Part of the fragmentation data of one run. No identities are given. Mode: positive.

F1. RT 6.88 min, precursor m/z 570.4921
133.0856 <10%>
177.1112 <18%>
221.1394 <12%>
283.1730 <8%>
315.2880 <13%>
371.2281 <69%>
372.2292 <9%>
553.4316 <100%>
554.4374 <34%>
555.4430 <16%>

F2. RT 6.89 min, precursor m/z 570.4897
133.0854 <25%>
177.1109 <15%>
221.1368 <11%>
271.2603 <6%>
309.2798 <6%>
371.2279 <30%>
372.2351 <12%>
553.4307 <100%>
554.4337 <28%>
555.4397 <7%>

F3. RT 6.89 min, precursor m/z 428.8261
133.0867 <33%>
221.1345 <38%>
243.1541 <29%>
329.1874 <41%>
417.8112 <92%>
418.3128 <52%>
418.8126 <41%>
420.2873 <100%>
420.7916 <91%>
427.2698 <26%>

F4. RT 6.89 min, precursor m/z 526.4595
133.0867 <29%>
177.1120 <33%>
183.2099 <11%>
221.1413 <9%>
315.2912 <9%>
327.2003 <59%>
328.2042 <15%>
509.4040 <100%>
510.4037 <40%>
511.4095 <9%>

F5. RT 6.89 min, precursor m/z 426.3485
318.1965 <23%>
326.7077 <21%>
327.2147 <18%>
329.1908 <25%>
409.2805 <16%>
417.8113 <100%>
418.3091 <66%>
418.8116 <17%>
420.2924 <53%>
420.7927 <38%>

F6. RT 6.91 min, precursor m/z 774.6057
133.0862 <44%>
177.1122 <12%>
221.1354 <14%>
255.2313 <100%>
256.2363 <20%>
265.1620 <15%>
283.2645 <10%>
309.2760 <11%>
315.2914 <26%>
757.5237 <35%>

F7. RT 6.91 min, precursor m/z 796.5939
133.0829 <39%>
221.1400 <30%>
255.2258 <43%>
309.2828 <85%>
355.2870 <47%>
539.3716 <33%>
777.5449 <31%>
792.5952 <100%>
793.5988 <51%>
794.5996 <35%>

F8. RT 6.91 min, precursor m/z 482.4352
133.0854 <13%>
177.1113 <14%>
183.2106 <9%>
227.2358 <9%>
271.2586 <15%>
283.1753 <64%>
284.1790 <11%>
400.3101 <11%>
465.3775 <100%>
466.3811 <26%>

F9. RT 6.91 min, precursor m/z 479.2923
133.0830 <24%>
177.1116 <36%>
265.1653 <10%>
271.2666 <11%>
283.1755 <84%>
315.2877 <14%>
399.3073 <66%>
400.3104 <18%>
465.3767 <100%>
466.3839 <9%>

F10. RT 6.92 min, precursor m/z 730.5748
133.0860 <28%>
177.1130 <21%>
221.1411 <11%>
255.2313 <100%>
256.2350 <29%>
271.2638 <12%>
283.2617 <11%>
315.2853 <16%>
713.5052 <21%>
714.5081 <14%>

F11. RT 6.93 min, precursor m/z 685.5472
131.0711 <15%>
133.0854 <27%>
177.1099 <64%>
221.1372 <30%>
255.2322 <100%>
256.2365 <14%>
265.1653 <17%>
271.2631 <17%>
315.2901 <25%>
669.4776 <18%>

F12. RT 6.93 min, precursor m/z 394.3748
133.0871 <20%>
148.9832 <5%>
177.1110 <8%>
183.2064 <8%>
195.1218 <100%>
196.1253 <6%>
271.2613 <4%>
377.1619 <6%>
377.3274 <41%>
378.3320 <17%>

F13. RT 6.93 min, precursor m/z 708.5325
117.0967 <31%>
253.1972 <31%>
255.2305 <60%>
283.2657 <30%>
309.2823 <62%>
365.1345 <75%>
366.1303 <31%>
459.2695 <31%>
704.5438 <77%>
705.5438 <100%>

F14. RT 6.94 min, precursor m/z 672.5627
115.1129 <22%>
173.1546 <51%>
177.1096 <23%>
231.1956 <34%>
255.2300 <81%>
256.2373 <41%>
289.2350 <30%>
309.2796 <100%>
655.5010 <45%>
656.5048 <23%>

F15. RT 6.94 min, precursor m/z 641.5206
133.0861 <38%>
177.1112 <52%>
221.1404 <16%>
255.2310 <100%>
256.2332 <22%>
271.2606 <21%>
309.2806 <19%>
315.2900 <32%>
625.4515 <21%>
626.4569 <19%>

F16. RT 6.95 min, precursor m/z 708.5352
124.0779 <28%>
133.0872 <28%>
251.1419 <30%>
365.1381 <100%>
366.1386 <29%>
616.3171 <31%>
704.5385 <61%>
705.5571 <33%>
705.9333 <34%>
706.5413 <37%>

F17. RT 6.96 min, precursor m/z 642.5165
133.0858 <12%>
177.1108 <13%>
221.1425 <7%>
255.2318 <100%>
256.2344 <18%>
271.2637 <10%>
309.2767 <15%>
315.2887 <10%>
625.4528 <33%>
626.4570 <8%>

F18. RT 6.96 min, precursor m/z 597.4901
133.0854 <31%>
177.1130 <27%>
221.1347 <22%>
222.1405 <14%>
255.2311 <100%>
256.2352 <26%>
315.2868 <14%>
371.2290 <14%>
581.4293 <27%>
582.4288 <25%>

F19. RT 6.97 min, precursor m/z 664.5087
133.0877 <43%>
167.9480 <43%>
309.2839 <100%>
310.2896 <41%>
443.3406 <40%>
567.3039 <45%>
631.4449 <41%>
645.4990 <41%>
660.5145 <84%>
662.5188 <43%>

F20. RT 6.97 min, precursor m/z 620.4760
177.1149 <47%>
255.2330 <55%>
265.2531 <46%>
309.2778 <100%>
310.2797 <61%>
331.1797 <41%>
369.1469 <42%>
539.2609 <46%>
600.4642 <46%>
616.4835 <39%>

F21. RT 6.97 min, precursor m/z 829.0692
177.1123 <20%>
261.1411 <10%>
267.1848 <9%>
309.2786 <100%>
310.2844 <25%>
437.2426 <10%>
511.3476 <11%>
826.5439 <56%>
827.0434 <49%>
827.5432 <14%>

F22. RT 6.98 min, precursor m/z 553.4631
133.0852 <27%>
177.1126 <22%>
221.1389 <18%>
255.2314 <100%>
256.2370 <17%>
271.2655 <11%>
309.2767 <13%>
371.2266 <13%>
537.4017 <20%>
538.4070 <11%>

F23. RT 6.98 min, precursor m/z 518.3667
105.0346 <13%>
177.0917 <13%>
211.1244 <9%>
233.0760 <8%>
240.1548 <15%>
421.3531 <100%>
422.3591 <29%>
423.3647 <9%>
438.3811 <35%>
439.3840 <13%>

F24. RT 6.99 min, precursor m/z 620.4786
105.0313 <17%>
133.0878 <55%>
163.0746 <100%>
221.1209 <21%>
247.1255 <18%>
305.1538 <18%>
309.2804 <44%>
311.2917 <18%>
369.1317 <19%>
525.2904 <19%>

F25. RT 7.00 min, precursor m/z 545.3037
133.0868 <62%>
142.9392 <70%>
147.1110 <51%>
210.1174 <55%>
309.2802 <100%>
365.8886 <72%>
397.1588 <51%>
465.3727 <96%>
466.4142 <57%>
467.4124 <70%>

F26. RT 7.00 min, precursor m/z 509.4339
133.0847 <38%>
177.1115 <27%>
239.1444 <14%>
255.2326 <100%>
256.2347 <24%>
271.2590 <19%>
283.1750 <24%>
327.2015 <44%>
421.3582 <12%>
494.3779 <13%>

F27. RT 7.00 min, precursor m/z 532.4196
95.0880 <64%>
177.1111 <64%>
234.1458 <61%>
321.1911 <61%>
365.1401 <64%>
428.3273 <76%>
491.2746 <79%>
513.4244 <76%>
529.3477 <88%>
530.3397 <100%>

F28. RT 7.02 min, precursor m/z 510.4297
133.0858 <20%>
177.1101 <14%>
239.1508 <8%>
255.2312 <100%>
256.2354 <20%>
271.2616 <9%>
465.3816 <12%>
467.7990 <9%>
493.3736 <32%>
494.3735 <12%>

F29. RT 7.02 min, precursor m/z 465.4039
89.0603 <11%>
133.0847 <54%>
177.1105 <25%>
239.1513 <23%>
255.2310 <100%>
256.2369 <22%>
271.2629 <16%>
283.1768 <37%>
315.2882 <15%>
421.3555 <21%>

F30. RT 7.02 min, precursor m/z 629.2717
163.0783 <93%>
175.0979 <65%>
184.1069 <65%>
261.1181 <100%>
297.2850 <73%>
309.2798 <78%>
385.1582 <65%>
429.3710 <70%>
611.3970 <80%>
626.4130 <70%>

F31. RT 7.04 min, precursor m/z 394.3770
133.0870 <18%>
151.0931 <7%>
177.1111 <17%>
195.1228 <53%>
196.1247 <9%>
271.2585 <6%>
315.2857 <5%>
377.3263 <100%>
378.3270 <26%>
379.3289 <11%>

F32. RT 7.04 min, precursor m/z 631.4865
133.0858 <35%>
146.0951 <17%>
261.1102 <23%>
409.1224 <28%>
410.1267 <19%>
429.0598 <20%>
441.2862 <15%>
508.2041 <19%>
622.9445 <24%>
629.2362 <100%>

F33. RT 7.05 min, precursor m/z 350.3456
89.0565 <5%>
133.0861 <30%>
151.0964 <100%>
152.1008 <7%>
183.2102 <7%>
228.2387 <5%>
271.2660 <7%>
332.7266 <5%>
333.2991 <39%>
334.3012 <9%>

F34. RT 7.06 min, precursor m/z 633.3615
327.7612 <44%>
329.3083 <38%>
333.2358 <34%>
421.2870 <38%>
513.3768 <53%>
553.3734 <35%>
622.9410 <37%>
625.4150 <38%>
630.2427 <37%>
631.4467 <100%>

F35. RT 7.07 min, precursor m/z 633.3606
142.9390 <41%>
221.1401 <39%>
239.0811 <34%>
349.7737 <39%>
513.3699 <100%>
553.3708 <36%>
553.4323 <51%>
623.4481 <52%>
630.2497 <32%>
631.4561 <36%>

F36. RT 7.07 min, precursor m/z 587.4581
102.0676 <41%>
117.0966 <44%>
133.0852 <65%>
177.1124 <66%>
327.1937 <26%>
509.4061 <55%>
510.4088 <36%>
578.9096 <88%>
579.4183 <100%>
579.9188 <41%>

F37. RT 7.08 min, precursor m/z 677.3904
137.1424 <17%>
239.0884 <22%>
309.2759 <26%>
310.2829 <21%>
337.1096 <34%>
365.1329 <64%>
557.4058 <100%>
558.4062 <18%>
575.4256 <25%>
576.4144 <21%>

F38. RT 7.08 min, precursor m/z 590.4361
133.0852 <40%>
509.3991 <19%>
578.9070 <26%>
579.4097 <25%>
579.9127 <26%>
581.8809 <17%>
582.8928 <18%>
587.4250 <92%>
587.9260 <100%>
588.4259 <67%>

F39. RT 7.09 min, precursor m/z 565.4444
124.0802 <13%>
133.0859 <44%>
134.0849 <14%>
177.1119 <15%>
459.2945 <10%>
556.8976 <100%>
557.3956 <61%>
557.9017 <18%>
559.3759 <34%>
559.8788 <10%>

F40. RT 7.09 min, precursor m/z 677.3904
239.0858 <25%>
243.1223 <23%>
271.2599 <19%>
309.2808 <29%>
337.1052 <38%>
365.1327 <71%>
557.4016 <100%>
558.4086 <43%>
625.4675 <23%>
627.4430 <26%>

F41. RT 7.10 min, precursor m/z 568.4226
133.0878 <22%>
285.2761 <16%>
472.2834 <12%>
556.8980 <41%>
557.3978 <30%>
559.3738 <43%>
559.8730 <20%>
565.4125 <100%>
565.9116 <97%>
566.4115 <43%>

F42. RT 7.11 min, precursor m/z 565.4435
89.0584 <25%>
111.0686 <26%>
133.0862 <100%>
144.0763 <33%>
377.2020 <43%>
417.2285 <27%>
458.7801 <33%>
516.8563 <28%>
556.9000 <62%>
557.3950 <78%>

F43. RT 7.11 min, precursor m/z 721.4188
133.0854 <30%>
142.9379 <25%>
309.1286 <30%>
333.2383 <20%>
381.2040 <16%>
570.3771 <16%>
601.4260 <100%>
602.4276 <34%>
641.4772 <17%>
642.4781 <20%>

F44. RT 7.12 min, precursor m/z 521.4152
133.0856 <24%>
221.1370 <10%>
414.7677 <10%>
415.2636 <12%>
490.8690 <9%>
512.8723 <100%>
513.3751 <82%>
513.8745 <21%>
515.3478 <26%>
515.8521 <16%>

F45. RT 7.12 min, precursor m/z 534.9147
133.0856 <100%>
177.1109 <53%>
308.2698 <63%>
415.8083 <49%>
428.2668 <59%>
436.7760 <78%>
526.3884 <58%>
532.3562 <81%>
532.8510 <56%>
533.3494 <54%>

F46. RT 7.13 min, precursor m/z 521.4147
133.0865 <9%>
285.2778 <10%>
414.7600 <12%>
472.8288 <9%>
512.8709 <100%>
513.3739 <70%>
513.8740 <26%>
515.3521 <28%>
515.8498 <19%>
516.3479 <11%>

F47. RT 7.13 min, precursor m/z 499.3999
133.0843 <14%>
384.2268 <10%>
392.7475 <23%>
448.8431 <15%>
490.8574 <100%>
491.3604 <46%>
491.8654 <18%>
492.3672 <9%>
493.3356 <23%>
493.8354 <21%>

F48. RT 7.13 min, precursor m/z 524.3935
124.0802 <18%>
133.0855 <21%>
512.8718 <43%>
513.3735 <34%>
515.3533 <45%>
515.8492 <20%>
521.3865 <73%>
521.8862 <100%>
522.3853 <47%>
522.8879 <25%>

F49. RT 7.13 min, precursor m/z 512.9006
133.0884 <23%>
221.1344 <12%>
227.1998 <97%>
228.2036 <19%>
229.2070 <17%>
384.2377 <15%>
414.7553 <18%>
504.3583 <15%>
510.4000 <100%>
511.4005 <40%>

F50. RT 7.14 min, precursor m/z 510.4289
133.0854 <17%>
161.1150 <10%>
177.1109 <12%>
186.1180 <7%>
197.2287 <10%>
221.1368 <18%>
227.2007 <100%>
228.2049 <24%>
427.2191 <7%>
479.3058 <12%>

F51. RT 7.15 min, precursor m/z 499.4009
133.0854 <10%>
177.1125 <10%>
392.7490 <8%>
395.2295 <6%>
482.3443 <6%>
490.8592 <100%>
491.3604 <42%>
491.8597 <26%>
493.3353 <32%>
493.8357 <26%>

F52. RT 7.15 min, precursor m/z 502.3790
392.7517 <17%>
490.8595 <100%>
491.3582 <95%>
491.8577 <34%>
493.3360 <72%>
493.8371 <29%>
499.3712 <94%>
499.8754 <63%>
500.3741 <55%>
500.8770 <17%>

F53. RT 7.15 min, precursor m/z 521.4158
106.0742 <18%>
414.7576 <28%>
415.2703 <23%>
470.3502 <27%>
472.8354 <33%>
512.8698 <100%>
513.3730 <44%>
513.8724 <33%>
515.3442 <24%>
515.8550 <24%>

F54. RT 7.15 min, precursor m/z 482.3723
133.0853 <22%>
177.1104 <19%>
373.2109 <18%>
384.7314 <19%>
471.3223 <94%>
471.8253 <74%>
472.3259 <21%>
479.8356 <100%>
480.3358 <81%>
480.8395 <52%>

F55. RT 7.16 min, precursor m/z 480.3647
133.0862 <27%>
468.8458 <60%>
469.3463 <72%>
469.8469 <32%>
471.3244 <100%>
471.8238 <47%>
472.3236 <13%>
477.3558 <55%>
477.8575 <43%>
478.3600 <18%>

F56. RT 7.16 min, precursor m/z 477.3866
133.0861 <12%>
177.1107 <8%>
362.2201 <8%>
370.7384 <9%>
373.2132 <6%>
468.8453 <100%>
469.3482 <47%>
469.8477 <11%>
471.3240 <24%>
471.8247 <11%>

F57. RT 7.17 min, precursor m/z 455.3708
317.7084 <10%>
340.2099 <14%>
348.7291 <10%>
349.2142 <9%>
351.7075 <10%>
446.8315 <100%>
447.3337 <54%>
447.8347 <20%>
449.3100 <45%>
449.8148 <34%>

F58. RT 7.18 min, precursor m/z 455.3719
133.0860 <15%>
340.2100 <10%>
348.7204 <12%>
351.2011 <14%>
446.8327 <100%>
447.3324 <57%>
447.8361 <21%>
449.3105 <58%>
449.8137 <27%>
450.3138 <12%>

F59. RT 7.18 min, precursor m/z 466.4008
147.0386 <5%>
177.1110 <5%>
227.2001 <100%>
228.2044 <19%>
266.1655 <8%>
359.1805 <7%>
363.2387 <5%>
422.2017 <5%>
427.2176 <6%>
450.3538 <6%>

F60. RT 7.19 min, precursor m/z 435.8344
133.0856 <20%>
318.2004 <24%>
329.1885 <29%>
329.6844 <25%>
340.2086 <28%>
424.8154 <44%>
425.3196 <31%>
425.8225 <23%>
427.2981 <100%>
427.7982 <73%>

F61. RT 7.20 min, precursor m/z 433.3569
133.0861 <14%>
210.1161 <9%>
326.7070 <13%>
329.1866 <28%>
329.6818 <15%>
424.8197 <65%>
425.3195 <54%>
425.8211 <18%>
427.2983 <100%>
427.8005 <53%>

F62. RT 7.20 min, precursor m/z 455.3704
285.2780 <9%>
340.2099 <15%>
351.1982 <12%>
437.3395 <10%>
446.8298 <100%>
447.3354 <38%>
447.8293 <12%>
449.3087 <35%>
449.8072 <14%>
453.3607 <10%>

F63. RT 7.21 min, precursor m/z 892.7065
96.0909 <81%>
208.1649 <85%>
224.1214 <81%>
228.1516 <89%>
281.1849 <85%>
285.2691 <85%>
311.2774 <81%>
757.8525 <100%>
809.5625 <96%>
888.5605 <96%>

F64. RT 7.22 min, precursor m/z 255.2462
111.0797 <24%>
121.0993 <21%>
125.0953 <21%>
135.1149 <43%>
149.1317 <22%>
153.1272 <23%>
163.0774 <26%>
167.1438 <29%>
181.1608 <25%>
219.2087 <100%>

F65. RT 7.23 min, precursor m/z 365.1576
118.0820 <31%>
142.9378 <54%>
164.0781 <63%>
230.2073 <37%>
243.0971 <100%>
333.2782 <25%>
335.1972 <34%>
363.1765 <30%>
363.2213 <34%>

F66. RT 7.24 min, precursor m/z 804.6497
117.0872 <15%>
133.0853 <45%>
177.1129 <34%>
221.1402 <37%>
251.8199 <15%>
265.1608 <29%>
285.2795 <29%>
591.3669 <19%>
787.5745 <100%>
788.5825 <24%>

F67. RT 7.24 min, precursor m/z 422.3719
117.0902 <7%>
141.1134 <6%>
155.0994 <7%>
223.1565 <10%>
227.2004 <100%>
228.2037 <21%>
315.9637 <8%>
405.1902 <6%>
405.3214 <11%>
407.3340 <8%>

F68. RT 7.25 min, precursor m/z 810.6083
189.1244 <92%>
211.1329 <92%>
257.1035 <92%>
291.2041 <83%>
312.2850 <83%>
541.6693 <100%>
560.3220 <92%>
666.9349 <96%>
798.5414 <92%>
806.6116 <96%>

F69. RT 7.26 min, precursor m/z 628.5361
177.1097 <29%>
197.2229 <25%>
265.1640 <41%>
309.1843 <20%>
327.1969 <24%>
329.2995 <53%>
415.2545 <59%>
611.4708 <100%>
612.4673 <27%>
613.4654 <21%>

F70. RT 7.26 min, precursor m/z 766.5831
102.0686 <48%>
133.0897 <41%>
141.0518 <34%>
197.1503 <34%>
242.9051 <34%>
271.1738 <39%>
660.5673 <41%>
762.5781 <100%>
763.5910 <78%>
764.9711 <45%>

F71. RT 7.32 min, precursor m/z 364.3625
155.1736 <21%>
177.0646 <23%>
204.0786 <33%>
232.0742 <34%>
250.0864 <100%>
251.0904 <32%>
285.2759 <31%>
295.1733 <21%>
323.0174 <23%>
347.3154 <29%>

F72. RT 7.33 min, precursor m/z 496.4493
133.0855 <21%>
177.1118 <13%>
197.2257 <13%>
221.1326 <11%>
283.1754 <100%>
284.1807 <21%>
418.2298 <11%>
479.3956 <67%>
480.3995 <16%>
481.3998 <15%>

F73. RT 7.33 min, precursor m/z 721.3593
105.0347 <72%>
118.0948 <40%>
123.0448 <66%>
177.0901 <100%>
210.1228 <41%>
211.0576 <47%>
274.2173 <41%>
306.0204 <43%>
365.1342 <98%>
719.4751 <45%>

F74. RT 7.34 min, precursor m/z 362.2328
105.0325 <14%>
163.0744 <73%>
164.0799 <15%>
177.0709 <24%>
204.0822 <16%>
232.0757 <25%>
233.0779 <12%>
250.0857 <100%>
251.0881 <12%>
284.1429 <9%>

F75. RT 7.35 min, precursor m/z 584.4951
133.0858 <37%>
177.1112 <24%>
265.1676 <11%>
283.2587 <17%>
285.2782 <18%>
329.3061 <18%>
371.2307 <27%>
567.4465 <100%>
568.4505 <50%>
569.4518 <15%>

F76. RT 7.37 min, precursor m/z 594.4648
133.0838 <50%>
205.1412 <32%>
264.1808 <35%>
299.2901 <35%>
303.2620 <37%>
310.3346 <49%>
367.1823 <34%>
553.3318 <37%>
586.4266 <100%>
586.9252 <56%>

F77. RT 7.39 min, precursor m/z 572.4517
133.0848 <52%>
177.1136 <52%>
338.1195 <31%>
383.7354 <37%>
545.0484 <35%>
563.9058 <100%>
564.4055 <79%>
564.9116 <57%>
569.3676 <32%>
569.4518 <48%>

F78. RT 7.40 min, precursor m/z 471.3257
133.0842 <17%>
177.1132 <23%>
195.1217 <25%>
196.1258 <12%>
329.3085 <8%>
391.3411 <100%>
392.3474 <33%>
393.3412 <8%>
409.1999 <8%>
469.3115 <11%>

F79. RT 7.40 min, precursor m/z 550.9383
129.9867 <13%>
413.2946 <14%>
413.3229 <15%>
509.2512 <18%>
541.8954 <56%>
542.3959 <100%>
542.8956 <20%>
544.3674 <20%>
544.8857 <20%>
548.3533 <23%>

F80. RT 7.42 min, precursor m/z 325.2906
123.1164 <87%>
189.0997 <100%>
243.8948 <79%>
285.3038 <92%>
286.2838 <96%>
303.2931 <83%>
323.2713 <83%>

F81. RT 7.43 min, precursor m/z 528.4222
124.0757 <20%>
232.1388 <20%>
299.2945 <27%>
377.2135 <20%>
511.8649 <27%>
519.8777 <100%>
520.3760 <34%>
520.8760 <35%>
522.3688 <38%>
522.8660 <20%>

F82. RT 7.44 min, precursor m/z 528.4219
133.0856 <17%>
177.1107 <21%>
211.2455 <18%>
406.2433 <20%>
441.2231 <15%>
519.8801 <100%>
520.3833 <79%>
520.8858 <23%>
522.3610 <36%>
522.8558 <31%>

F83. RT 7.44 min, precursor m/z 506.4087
133.0829 <21%>
284.2696 <13%>
299.2900 <16%>
377.2181 <14%>
497.8665 <100%>
498.3675 <39%>
498.8665 <31%>
500.3464 <26%>
500.8458 <28%>
503.3086 <18%>

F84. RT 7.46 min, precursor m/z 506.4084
133.0863 <20%>
356.7816 <14%>
392.7532 <29%>
393.2605 <14%>
395.2337 <16%>
497.8669 <100%>
498.3691 <84%>
498.8681 <30%>
500.3425 <47%>
500.8452 <24%>

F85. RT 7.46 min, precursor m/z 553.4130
133.0828 <10%>
177.1115 <12%>
309.2787 <100%>
310.2847 <35%>
527.9846 <9%>
544.8708 <28%>
545.3740 <11%>
545.8713 <13%>
547.3511 <10%>
547.8376 <12%>

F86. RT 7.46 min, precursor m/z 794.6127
133.0876 <44%>
187.1283 <44%>
221.1382 <44%>
283.2598 <57%>
325.1902 <48%>
441.2189 <46%>
447.2993 <50%>
592.4226 <100%>
751.1245 <46%>
790.6060 <78%>

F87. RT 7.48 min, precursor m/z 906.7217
133.0888 <89%>
365.1466 <75%>
368.3448 <75%>
559.2838 <100%>
691.6397 <79%>
814.0201 <79%>
825.0503 <86%>
889.6489 <86%>
890.6518 <86%>
891.6655 <93%>

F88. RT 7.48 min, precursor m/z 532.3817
133.0832 <10%>
239.1475 <10%>
295.2620 <11%>
309.2787 <100%>
310.2841 <25%>
435.3682 <75%>
436.3703 <27%>
437.3682 <12%>
452.3903 <36%>
525.3375 <11%>

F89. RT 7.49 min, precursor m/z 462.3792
133.0864 <13%>
340.2089 <10%>
348.7231 <8%>
453.8392 <100%>
454.3403 <53%>
454.8405 <16%>
455.3507 <12%>
456.3185 <45%>
456.8206 <18%>
457.8172 <9%>

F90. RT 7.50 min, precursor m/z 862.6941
133.0830 <53%>
221.1372 <49%>
363.3181 <49%>
521.1561 <51%>
540.9987 <53%>
559.2870 <71%>
668.8052 <51%>
845.6163 <100%>
846.6246 <82%>
861.1116 <60%>

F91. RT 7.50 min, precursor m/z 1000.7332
107.9644 <9%>
111.0413 <8%>
155.0810 <7%>
290.1805 <9%>
309.2797 <100%>
310.2804 <30%>
559.2917 <11%>
590.5951 <7%>
983.6475 <15%>
984.6688 <13%>

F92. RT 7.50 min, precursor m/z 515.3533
113.1272 <15%>
177.1091 <14%>
221.1397 <34%>
239.1505 <27%>
309.2775 <29%>
310.2716 <21%>
329.3026 <18%>
435.3698 <100%>
436.3721 <21%>
513.3593 <15%>

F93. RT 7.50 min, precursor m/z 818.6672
102.0647 <67%>
161.1139 <69%>
212.8437 <58%>
245.1509 <69%>
298.8741 <61%>
415.2570 <58%>
455.0910 <72%>
559.2906 <78%>
801.6049 <100%>
816.5406 <72%>

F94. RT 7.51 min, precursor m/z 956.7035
125.0588 <8%>
227.2049 <5%>
309.2789 <100%>
310.2811 <21%>
311.2901 <6%>
312.2114 <5%>
559.2834 <7%>
560.2989 <5%>
939.6226 <17%>
954.6735 <5%>

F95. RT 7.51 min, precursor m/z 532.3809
133.0828 <16%>
177.1134 <24%>
239.1465 <11%>
309.2786 <76%>
310.2856 <13%>
314.2382 <10%>
435.3691 <100%>
436.3708 <28%>
452.3939 <49%>
529.6693 <11%>

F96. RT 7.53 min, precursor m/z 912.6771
309.2802 <100%>
310.2810 <15%>
349.1830 <4%>
353.3057 <5%>
895.5986 <18%>
896.5977 <4%>
897.5845 <5%>
910.5716 <4%>

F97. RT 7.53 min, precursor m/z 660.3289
115.0810 <51%>
124.0758 <60%>
233.0850 <51%>
252.1703 <57%>
254.1410 <51%>
328.8720 <70%>
338.0242 <79%>
639.3152 <74%>
640.3212 <100%>
641.3237 <62%>

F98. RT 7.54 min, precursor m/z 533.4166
309.2801 <100%>
310.2788 <12%>
435.3669 <16%>
452.3939 <12%>
453.3918 <23%>
457.3451 <10%>
481.2540 <14%>
525.3698 <29%>
527.3504 <19%>
527.8510 <13%>

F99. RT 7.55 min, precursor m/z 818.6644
133.0857 <86%>
144.0788 <45%>
177.1104 <64%>
221.1453 <42%>
300.2956 <47%>
393.0882 <56%>
603.3200 <48%>
637.3092 <45%>
660.2912 <53%>
802.5969 <100%>

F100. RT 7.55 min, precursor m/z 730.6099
177.1114 <100%>
337.1048 <47%>
366.2766 <35%>
503.3114 <41%>
634.4552 <40%>
680.9185 <46%>
713.5391 <51%>
714.5420 <88%>
715.5508 <49%>
725.0081 <60%>

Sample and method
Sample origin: Homo sapiens
Instrument: maXis
Run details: material: skin swab
Project: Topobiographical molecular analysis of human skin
